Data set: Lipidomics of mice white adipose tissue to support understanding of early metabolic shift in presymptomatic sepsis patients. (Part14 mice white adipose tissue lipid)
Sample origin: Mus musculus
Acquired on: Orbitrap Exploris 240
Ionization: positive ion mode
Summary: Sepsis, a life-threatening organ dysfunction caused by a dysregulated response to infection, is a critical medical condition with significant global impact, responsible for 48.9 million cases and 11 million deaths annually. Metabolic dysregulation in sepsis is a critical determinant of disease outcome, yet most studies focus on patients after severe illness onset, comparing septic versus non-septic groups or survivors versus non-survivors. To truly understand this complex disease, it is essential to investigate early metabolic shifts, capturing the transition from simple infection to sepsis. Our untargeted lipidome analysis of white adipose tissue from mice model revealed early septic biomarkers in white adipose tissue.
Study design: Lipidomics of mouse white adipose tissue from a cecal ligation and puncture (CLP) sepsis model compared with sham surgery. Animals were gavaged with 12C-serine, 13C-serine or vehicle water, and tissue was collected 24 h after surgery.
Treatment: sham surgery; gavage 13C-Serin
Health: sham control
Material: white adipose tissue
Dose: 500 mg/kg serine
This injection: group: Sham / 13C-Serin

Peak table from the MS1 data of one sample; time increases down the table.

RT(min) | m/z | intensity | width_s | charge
12.64 | 968.301 | 1.2e6 | 12 | -
12.65 | 964.302 | 4.5e6 | 11 | 1
12.65 | 914.233 | 1.5e6 | 14 | -
12.65 | 687.575 | 3.9e5 | 10 | -
12.66 | 936.269 | 6.5e5 | 8 | 1
12.69 | 776.232 | 4.8e5 | 77 | -
12.71 | 990.187 | 1.3e6 | 10 | -
12.72 | 1011.252 | 7.8e5 | 13 | -
12.72 | 993.188 | 5.6e5 | 12 | -
12.73 | 991.239 | 5.0e5 | 13 | -
12.74 | 847.313 | 4.0e5 | 11 | 1
12.75 | 661.558 | 6.5e5 | 15 | -
12.75 | 1025.264 | 4.1e5 | 13 | -
12.75 | 1010.167 | 3.9e5 | 10 | -
12.76 | 741.195 | 5.1e6 | 11 | -
12.76 | 818.279 | 4.9e6 | 12 | 1
12.76 | 1027.284 | 3.6e6 | 12 | 1
12.76 | 743.194 | 3.0e6 | 11 | 1
12.76 | 612.547 | 6.4e5 | 12 | 1
12.77 | 991.184 | 1.3e6 | 12 | -
12.77 | 796.584 | 6.8e5 | 11 | 1
12.78 | 665.509 | 4.8e5 | 16 | 1
12.79 | 615.496 | 3.8e6 | 11 | 1
12.79 | 742.196 | 3.7e6 | 11 | -
12.79 | 631.470 | 2.3e6 | 11 | 1
12.79 | 1010.253 | 5.8e5 | 14 | -
12.79 | 846.310 | 4.8e5 | 12 | -
12.80 | 660.555 | 1.2e6 | 17 | -
12.84 | 638.572 | 7.6e5 | 10 | -
12.84 | 652.589 | 4.8e5 | 12 | 1
12.84 | 951.200 | 3.9e5 | 9 | 1
12.85 | 681.485 | 4.6e5 | 25 | -
12.86 | 950.202 | 3.8e5 | 14 | -
12.90 | 668.263 | 1.1e6 | 11 | 1
13.02 | 1005.166 | 2.6e6 | 8 | 1
13.02 | 991.185 | 1.9e6 | 7 | 1
13.02 | 990.190 | 1.8e6 | 7 | -
13.03 | 1015.267 | 4.2e6 | 9 | -
13.03 | 1026.283 | 4.0e6 | 8 | 1
13.03 | 1017.265 | 1.1e6 | 8 | 1
13.03 | 676.552 | 1.1e6 | 8 | 1
13.03 | 1011.252 | 6.9e5 | 9 | -
13.04 | 967.211 | 2.5e6 | 7 | -
13.04 | 971.206 | 1.1e6 | 7 | 1
13.04 | 1010.325 | 6.6e5 | 18 | 1
13.04 | 1065.133 | 6.0e5 | 5 | 1
13.04 | 1051.151 | 4.9e5 | 7 | 1
13.04 | 1025.264 | 3.8e5 | 8 | -
13.06 | 968.210 | 2.8e6 | 8 | -
13.06 | 1072.234 | 2.4e6 | 7 | 1
13.06 | 1086.249 | 1.5e6 | 5 | -
13.06 | 1088.249 | 1.3e6 | 6 | 1
13.06 | 877.161 | 1.2e6 | 7 | -
13.06 | 686.573 | 1.1e6 | 7 | 1
13.06 | 878.161 | 1.1e6 | 7 | 1
13.06 | 1106.263 | 4.6e5 | 7 | -
13.07 | 1100.266 | 6.2e6 | 8 | 1
13.07 | 1104.265 | 2.5e6 | 8 | -
13.07 | 785.653 | 1.1e6 | 8 | 1
13.07 | 1160.233 | 7.1e5 | 6 | -
13.07 | 1148.307 | 6.6e5 | 7 | -
13.07 | 1028.183 | 6.2e5 | 7 | 1
13.08 | 908.239 | 5.4e6 | 6 | 1
13.08 | 1050.204 | 9.9e5 | 7 | -
13.08 | 1161.229 | 9.1e5 | 5 | 1
13.08 | 1149.307 | 8.7e5 | 7 | 1
13.08 | 510.524 | 4.0e5 | 5 | -
13.08 | 801.161 | 3.9e5 | 5 | -
13.09 | 1104.172 | 8.8e5 | 6 | 1
13.09 | 1122.223 | 5.1e5 | 5 | -
13.09 | 1042.226 | 5.0e5 | 6 | 1
13.10 | 654.547 | 8.3e5 | 5 | -
13.10 | 709.516 | 5.6e5 | 8 | -
13.10 | 741.196 | 4.8e5 | 6 | -
13.10 | 1284.216 | 4.6e5 | 4 | -
13.10 | 891.212 | 4.3e5 | 5 | 1
13.10 | 1206.366 | 4.1e5 | 5 | -
13.11 | 337.274 | 6.1e6 | 5 | 1
13.11 | 593.514 | 5.1e6 | 5 | 1
13.11 | 1118.224 | 1.4e6 | 6 | 1
13.11 | 664.457 | 1.1e6 | 6 | -
13.11 | 263.237 | 8.3e5 | 5 | -
13.11 | 300.145 | 6.4e5 | 38 | -
13.11 | 781.577 | 5.5e5 | 3 | -
13.11 | 1117.228 | 5.3e5 | 4 | -
13.11 | 786.603 | 4.3e5 | 7 | -
13.11 | 1269.973 | 4.2e5 | 4 | -
13.11 | 1223.977 | 4.0e5 | 3 | 3
13.11 | 1118.303 | 3.8e5 | 5 | -
13.11 | 661.490 | 3.8e5 | 5 | -
13.12 | 1190.316 | 4.0e6 | 7 | 1
13.12 | 835.258 | 2.7e6 | 5 | 1
13.12 | 1058.255 | 2.3e6 | 6 | 1
13.12 | 1254.188 | 2.2e6 | 5 | 1
13.12 | 677.467 | 2.0e6 | 6 | 1
13.12 | 680.480 | 1.7e6 | 6 | -
13.12 | 666.604 | 1.6e6 | 5 | 1
13.12 | 1223.327 | 1.4e6 | 3 | 1
13.12 | 870.310 | 1.2e6 | 3 | -
13.12 | 1222.324 | 1.0e6 | 4 | -
